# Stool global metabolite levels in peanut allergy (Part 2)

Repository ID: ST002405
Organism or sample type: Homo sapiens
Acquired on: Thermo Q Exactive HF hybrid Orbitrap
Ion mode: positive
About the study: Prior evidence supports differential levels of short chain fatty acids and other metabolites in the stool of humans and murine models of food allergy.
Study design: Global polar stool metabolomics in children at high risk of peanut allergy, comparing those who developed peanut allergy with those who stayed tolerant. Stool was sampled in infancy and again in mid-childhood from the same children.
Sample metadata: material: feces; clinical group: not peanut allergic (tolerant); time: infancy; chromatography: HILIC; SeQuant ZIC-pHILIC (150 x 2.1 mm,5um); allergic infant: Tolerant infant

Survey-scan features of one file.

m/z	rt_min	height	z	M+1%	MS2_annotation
186.113	6.49	1.3e6	1	7
188.092	6.52	4.4e6	1	5
148.097	6.52	3.7e6	1	3
176.128	6.52	2.2e6	-	-
137.046	6.57	2.2e6	-	-
168.033	6.65	2.6e6	1	3
90.056	6.65	1.2e6	-	-
231.170	6.65	1.0e6	-	-
166.072	6.67	2.3e7	1	3
240.086	6.67	1.0e6	1	13
171.077	6.69	2.0e7	1	5
146.081	6.72	3.4e7	1	4
86.061	6.72	1.2e7	-	-
132.066	6.72	9.4e6	1	2
206.103	6.74	1.8e6	-	-	C8H16NO5+
454.203	6.74	1.8e6	-	-
194.085	6.74	1.4e6	-	-
114.067	6.74	1.0e6	-	-
226.083	6.82	1.8e6	-	-
143.082	6.84	2.4e6	-	-
236.113	6.84	1.6e6	1	7
328.150	6.87	7.4e6	1	6	C14H22N3O6+
241.155	6.87	7.4e6	1	5
144.066	6.87	1.4e6	-	-
141.066	6.89	8.9e6	1	3
239.114	6.89	1.1e6	-	-
114.055	6.91	3.0e6	-	-
190.108	6.96	3.6e6	1	4
235.119	6.96	3.5e6	-	-
116.071	6.96	2.3e6	-	-
160.097	6.96	1.4e6	-	-
208.064	6.98	6.3e6	-	-
204.087	6.98	2.9e6	1	5
229.155	7.00	1.3e7	1	5
164.092	7.00	1.1e6	1	8
392.181	7.03	1.5e7	1	7
115.087	7.03	4.8e6	-	-
162.076	7.03	4.3e6	1	4	C6H12NO4+
166.086	7.06	1.2e8	1	10
120.081	7.06	1.7e7	1	4
393.183	7.06	1.1e6	1	16
176.114	7.08	1.4e7	-	-
164.074	7.10	4.9e6	1	3
302.124	7.10	1.3e6	1	17
302.125	7.13	1.3e6	1	17
137.046	7.15	1.2e8	1	5
159.028	7.15	1.5e6	-	-
138.043	7.15	8.9e5	-	-
280.140	7.25	1.0e6	1	9
195.088	7.27	6.7e6	1	3
280.138	7.27	9.3e5	-	-
119.017	7.29	9.1e5	-	-
186.113	7.32	1.2e7	1	5
208.118	7.32	4.4e6	1	5
294.155	7.32	1.3e6	-	-
174.076	7.32	1.1e6	1	7
112.051	7.32	9.3e5	-	-
151.043	7.34	1.4e6	-	-
282.120	7.41	1.6e7	1	3
212.095	7.41	8.6e6	-	-
167.037	7.41	5.0e6	1	2
172.097	7.41	4.0e6	1	4
294.155	7.41	1.2e6	-	-
275.159	7.41	1.1e6	-	-	C12H22N2O5 [M+H]+
248.113	7.41	9.2e5	1	11
235.181	7.43	1.1e6	-	-	C14H23N2O+
182.068	7.48	2.8e6	1	4	C6H8N5O2+
213.087	7.48	9.8e5	-	-	C9H13N2O4+
217.155	7.55	5.0e7	1	7
303.156	7.55	1.2e6	1	18	C13H23N2O6+
303.154	7.57	1.1e6	1	19	C13H23N2O6+
246.109	7.60	2.1e7	1	3
119.016	7.63	5.4e6	1	2
137.027	7.65	5.0e7	1	3
275.160	7.65	3.5e6	1	8	C12H23N2O5+
268.121	7.65	1.4e6	1	16
132.075	7.65	9.2e5	1	6
132.074	7.68	9.7e5	1	5
358.197	7.70	4.1e7	1	8
312.112	7.70	1.2e6	1	13
363.120	7.70	1.1e6	-	-
150.078	7.72	2.0e7	1	3
312.110	7.72	1.4e6	1	11
363.123	7.72	9.2e5	1	15
584.290	7.75	9.3e5	1	22
453.198	7.78	5.3e7	1	10
198.087	7.78	2.1e7	1	4
339.167	7.78	2.0e6	1	10
227.165	7.78	1.1e6	1	12
227.103	7.81	3.9e8	1	11
244.129	7.81	1.0e7	1	4
274.176	7.81	7.9e6	1	6	C12H24N3O4+
339.165	7.81	1.8e6	1	11
268.130	7.81	9.4e5	-	-
356.145	7.84	2.6e7	1	5
475.180	7.84	5.5e6	1	15
116.071	7.84	3.6e6	1	4
227.041	7.84	1.5e6	1	12
357.147	7.84	1.4e6	-	-
227.163	7.84	1.1e6	1	12
130.023	7.84	1.0e6	-	-
701.276	7.84	1.0e6	1	31
476.181	7.84	9.4e5	1	16
249.085	7.86	2.4e7	1	4
260.095	7.86	1.4e6	-	-
148.043	7.86	1.1e6	-	-
130.050	7.89	2.1e8	1	5
259.092	7.89	3.7e7	1	3
171.077	7.89	1.4e7	1	3
84.045	7.89	8.0e6	1	2
141.066	7.89	2.5e6	-	-
217.118	7.89	1.2e6	-	-
162.076	7.92	1.4e7	1	3
225.099	7.92	1.2e7	1	4
226.069	7.92	1.6e6	-	-
147.077	7.92	1.2e6	-	-
130.024	7.92	9.1e5	-	-
291.100	7.96	1.8e6	1	9	C11H19N2O5S+
205.090	7.96	1.2e6	-	-
204.087	7.98	3.5e7	1	2
291.102	7.98	1.7e6	1	10	C11H19N2O5S+
132.129	7.98	1.1e6	-	-
132.102	8.02	2.3e8	1	7
191.103	8.02	3.4e7	1	3
86.097	8.02	2.4e7	1	3
318.192	8.02	1.3e6	1	16
211.068	8.02	1.1e6	-	-
322.199	8.02	9.1e5	1	12
189.087	8.04	6.1e7	1	4	Aceglutamide, C7H12N2O4 [M+H]+
139.119	8.04	2.0e7	-	-
92.111	8.04	1.8e6	-	-
318.190	8.04	1.7e6	1	12
175.108	8.04	1.3e6	-	-
211.069	8.04	1.3e6	-	-
172.061	8.04	1.3e6	-	-
132.075	8.04	1.2e6	-	-
320.180	8.04	9.4e5	-	-
118.087	8.11	1.7e8	1	5
266.103	8.11	2.5e6	1	10	N-Phenylacetylglutamic acid, C13H15NO5 [M+H]+
266.101	8.13	2.3e6	1	11	N-Phenylacetylglutamic acid, C13H15NO5 [M+H]+
194.048	8.13	1.7e6	1	5
208.064	8.19	1.4e6	-	-
248.150	8.19	1.3e6	1	13
175.071	8.22	4.7e7	1	3
148.061	8.22	6.3e6	1	2
289.139	8.22	3.3e6	1	10	C12H21N2O6+
140.034	8.22	2.7e6	1	5
205.082	8.22	1.4e6	1	10
130.087	8.22	9.9e5	-	-
139.050	8.24	1.6e8	1	6	Urocanic acid, C6H6N2O2 [M+H]+
268.104	8.24	2.2e6	1	9
248.148	8.24	1.0e6	1	19
150.058	8.27	1.7e8	1	5	Methionine, C5H11NO2S [M+H]+
161.092	8.27	7.3e7	1	5	C6H13N2O3+
156.072	8.27	1.9e7	-	-
88.076	8.27	1.7e7	1	2
133.032	8.27	1.2e7	1	2
104.053	8.27	2.6e6	-	-
205.097	8.29	3.0e7	1	5
100.076	8.29	1.4e7	1	2
188.071	8.29	4.4e6	1	8
147.077	8.29	1.5e6	-	-
191.055	8.29	1.5e6	-	-
183.074	8.29	1.2e6	-	-
218.114	8.29	8.9e5	-	-
189.087	8.35	1.4e6	-	-
203.139	8.39	4.1e6	1	6
157.061	8.44	3.1e8	1	7
111.056	8.44	9.8e6	1	3
230.114	8.44	6.0e6	1	4	C9H16N3O4+
158.058	8.44	1.4e6	1	9
164.092	8.44	1.2e6	1	7
252.108	8.44	9.1e5	1	13
246.108	8.47	2.3e7	1	3
176.092	8.47	2.0e6	1	6
252.110	8.47	1.1e6	1	11
157.096	8.49	1.4e6	-	-
222.097	8.54	6.6e7	-	-
218.103	8.54	4.7e6	1	5	C9H16NO5+
144.066	8.54	1.3e6	-	-	C6H10NO3+
157.097	8.54	1.1e6	-	-
204.087	8.56	5.7e7	1	7
191.103	8.56	3.2e6	1	4
244.079	8.60	1.5e7	1	2
277.176	8.60	1.3e7	1	4	C12H25N2O5+
186.076	8.60	8.6e6	1	4
138.055	8.60	5.4e6	1	3
223.101	8.60	4.5e6	1	6
194.048	8.60	2.4e6	1	3
187.108	8.62	1.7e7	1	3
260.161	8.62	2.4e6	1	6	C11H22N3O4+
217.119	8.62	2.3e6	1	5
221.093	8.62	1.5e6	-	-
190.083	8.65	1.6e6	-	-
204.134	8.72	2.9e6	-	-
224.112	8.72	2.4e6	-	-	C8H18NO6+
267.109	8.74	1.1e6	1	9	C11H15N4O4+
175.072	8.77	5.2e6	1	2
81.045	8.77	4.6e6	1	3
173.056	8.77	1.4e6	-	-
159.077	8.77	1.2e6	1	2
127.051	8.79	2.0e8	1	6
122.072	8.79	2.9e6	1	3
128.048	8.79	9.8e5	-	-
263.159	8.82	9.1e5	1	9
263.161	8.84	1.1e6	1	7
177.087	8.86	2.4e7	1	3
148.097	8.88	1.1e6	-	-
203.140	8.88	1.1e6	1	6
189.124	8.88	1.1e6	-	-
104.071	8.91	5.3e6	-	-
164.092	8.95	1.5e7	1	3
147.077	8.95	6.3e6	1	2
86.061	8.95	2.2e6	-	-
130.113	8.95	9.0e5	-	-
130.113	9.00	1.3e6	1	8
170.093	9.02	2.9e6	1	3
130.060	9.02	1.3e6	-	-
84.081	9.04	9.5e6	1	3
130.086	9.06	2.7e8	1	7
206.102	9.06	5.1e6	1	3
118.087	9.14	1.9e8	1	6
124.100	9.14	1.5e7	-	-
72.082	9.14	1.2e7	1	3
146.082	9.14	9.9e5	-	-	C6H12NO3+
118.063	9.17	1.1e6	-	-
246.108	9.20	2.4e7	1	3	C9H16N3O5+
217.155	9.20	1.3e6	1	8
115.051	9.24	2.3e7	1	2
133.061	9.26	7.4e7	1	3
90.056	9.26	5.1e6	-	-
155.043	9.26	1.9e6	-	-
261.145	9.26	9.2e5	1	11	C11H21N2O5+
203.103	9.29	1.2e6	1	8
263.068	9.29	1.1e6	1	6	C9H15N2O5S+
279.101	9.33	1.8e6	1	10	gamma-Glutamylmethionine, C10H18N2O5S [M+H]+
263.071	9.33	1.0e6	1	7	C9H15N2O5S+
182.092	9.38	2.9e6	-	-
116.048	9.38	1.8e6	-	-
116.093	9.38	1.6e6	1	8
203.139	9.41	1.7e7	1	3
121.081	9.41	1.1e6	-	-
116.071	9.43	3.3e8	1	7
122.085	9.43	6.6e7	-	-
146.118	9.43	1.1e7	1	3
70.066	9.43	5.4e6	1	3
116.094	9.50	1.4e6	-	-
116.049	9.50	1.3e6	1	11
84.081	9.50	9.6e5	-	-
189.123	9.52	5.5e7	1	6
173.056	9.52	9.2e5	1	8
241.155	9.55	5.0e6	1	6	C12H21N2O3+
158.093	9.55	1.5e6	-	-
192.087	9.55	1.1e6	1	10
170.093	9.58	1.9e6	1	6
182.081	9.60	7.5e7	1	9
136.076	9.60	3.7e6	1	3	C8H10NO+
261.109	9.60	1.5e6	1	8	C10H17N2O6+
160.097	9.62	1.6e7	1	3
192.109	9.62	5.7e6	-	-
165.055	9.62	3.9e6	1	4
132.102	9.62	9.9e5	-	-
255.134	9.64	1.5e7	1	3
177.087	9.64	2.4e6	1	4
104.071	9.68	2.4e6	-	-
217.155	9.68	1.8e6	1	6
229.155	9.75	1.8e7	1	4	C11H21N2O3+
212.095	9.75	1.3e7	-	-	C7H18NO4S+
186.076	9.75	3.3e6	-	-	C8H12NO4+
244.079	9.75	3.2e6	1	3
173.092	9.75	8.9e5	1	8
204.087	9.77	3.2e7	1	5
222.097	9.77	1.6e7	1	3	C8H16NO6+
134.081	9.77	6.1e6	1	2
190.144	9.77	4.0e6	1	3
138.055	9.77	1.6e6	1	8
146.149	9.80	1.5e6	-	-
231.134	9.83	3.7e6	1	7
244.080	9.83	2.2e6	1	5
260.198	9.83	1.3e6	1	10	H-Lys-Leu-OH, C12H25N3O3 [M+H]+
146.085	9.85	3.2e6	-	-
294.117	9.85	1.2e6	-	-
146.149	9.87	5.7e6	-	-
323.184	9.87	1.2e6	1	15
162.112	9.90	6.1e7	1	4
231.134	9.90	3.3e6	1	13
260.196	9.90	1.3e6	-	-	H-Lys-Leu-OH, C12H25N3O3 [M+H]+
294.119	9.90	9.2e5	-	-
160.171	9.93	1.1e6	-	-
323.181	9.93	1.1e6	-	-
160.133	9.95	3.0e8	1	8	C8H18NO2+
146.118	9.98	1.6e9	1	9
87.045	9.98	1.8e6	-	-
160.170	9.98	1.4e6	-	-
146.150	10.01	7.7e6	1	8
146.086	10.01	6.4e6	1	10
144.102	10.01	9.1e5	-	-
147.115	10.03	3.5e6	1	13
162.076	10.03	1.4e6	-	-
145.699	10.05	1.2e6	-	-
146.181	10.05	1.0e6	-	-
146.538	10.05	9.8e5	-	-
146.085	10.08	7.1e6	-	-
190.108	10.08	4.4e6	1	5	C8H16NO4+
262.129	10.08	1.4e6	1	13	CAR 4:1;O2, C11H19NO6 [M+H]+
175.108	10.10	1.4e7	-	-
166.053	10.10	1.0e7	1	3
262.127	10.10	1.6e6	1	12	CAR 4:1;O2, C11H19NO6 [M+H]+
231.146	10.10	1.4e6	1	13
174.076	10.12	4.2e6	1	4
192.087	10.12	2.1e6	1	9
160.097	10.12	1.3e6	-	-
246.108	10.15	1.2e6	1	13
246.109	10.18	1.1e6	1	5
203.139	10.27	1.9e7	1	4
204.087	10.27	1.2e7	1	3
163.090	10.27	2.2e6	-	-	C6H15N2OS+
150.076	10.32	4.9e6	1	3
297.120	10.32	4.2e6	1	4
140.034	10.32	4.0e6	-	-
145.098	10.32	9.9e5	-	-
168.077	10.34	9.0e6	1	4
212.095	10.36	1.2e7	-	-	C7H18NO4S+
356.145	10.36	5.9e6	1	5	C15H22N3O7+
247.129	10.42	3.5e6	1	3
189.124	10.42	3.3e6	1	4
148.061	10.42	1.1e6	1	3
235.181	10.44	1.3e6	-	-
100.076	10.44	1.1e6	-	-
310.114	10.47	2.8e6	1	4	C11H20NO9+
176.092	10.49	4.2e6	1	3
258.110	10.51	3.3e6	1	3
90.056	10.51	1.9e6	-	-
224.113	10.53	1.7e6	1	4	C8H18NO6+
351.159	10.58	1.2e6	1	10
176.056	10.60	1.4e6	1	3
307.187	10.62	4.2e6	1	4	C13H27N2O6+
86.061	10.62	2.3e6	1	2
104.071	10.65	8.1e7	1	5
205.119	10.69	1.8e6	1	3
252.108	10.69	1.6e6	1	5	C9H18NO7+
132.102	10.69	1.2e6	-	-
114.092	10.69	1.0e6	-	-
222.098	10.79	1.4e6	1	4
258.218	10.82	2.8e6	-	-	C13H28N3O2+
407.166	10.82	1.4e6	1	10
247.129	10.82	9.7e5	-	-
341.157	10.84	3.6e6	1	5
118.087	10.84	1.9e6	1	3
132.066	10.86	8.9e5	-	-
120.066	10.91	9.1e7	1	4
102.055	10.91	7.9e6	1	1
246.181	10.91	5.3e6	1	3	C11H24N3O3+
203.053	10.91	4.6e6	1	3
148.097	10.91	2.7e6	1	3
166.073	10.91	2.6e6	1	3
74.061	10.91	2.3e6	-	-
134.081	10.91	1.4e6	1	2
125.076	10.94	7.2e6	-	-
198.097	10.94	2.8e6	1	4
156.077	10.99	5.8e7	1	5
110.072	10.99	2.8e6	1	3
132.066	10.99	2.4e6	1	3
260.161	10.99	1.2e6	1	11
165.088	11.01	2.1e7	-	-
146.118	11.05	9.4e5	-	-
164.092	11.10	7.8e6	-	-
235.181	11.10	1.0e6	1	15
132.077	11.12	1.4e8	1	4
146.081	11.12	3.5e7	1	3
351.226	11.12	9.7e5	1	17
198.043	11.15	3.0e6	1	3
351.229	11.15	9.6e5	1	17
264.119	11.17	1.5e8	1	9
90.056	11.19	1.4e8	1	4
94.063	11.19	2.6e6	-	-
129.066	11.22	1.1e7	1	2
229.130	11.26	5.6e6	1	4	C9H17N4O3+
217.130	11.28	1.8e7	1	3
148.060	11.31	2.5e8	1	6
244.202	11.31	2.3e7	1	4
88.040	11.31	9.0e6	1	2
142.123	11.35	5.4e6	1	5
148.093	11.35	1.0e6	1	5
245.206	11.37	1.0e6	1	11
148.028	11.37	9.4e5	-	-
288.073	11.37	9.4e5	-	-
190.071	11.40	9.5e7	1	6
172.061	11.40	6.0e6	1	3
212.053	11.40	1.6e6	1	8
167.049	11.42	1.1e6	-	-
126.022	11.44	6.8e7	1	0
143.049	11.44	4.3e6	-	-
148.004	11.44	1.3e6	-	-
302.135	11.44	1.3e6	1	9	C12H20N3O6+
130.050	11.49	5.0e7	1	3
171.077	11.49	1.1e6	-	-
135.102	11.49	9.1e5	-	-
147.077	11.52	1.8e8	1	6
189.123	11.52	6.2e7	1	6
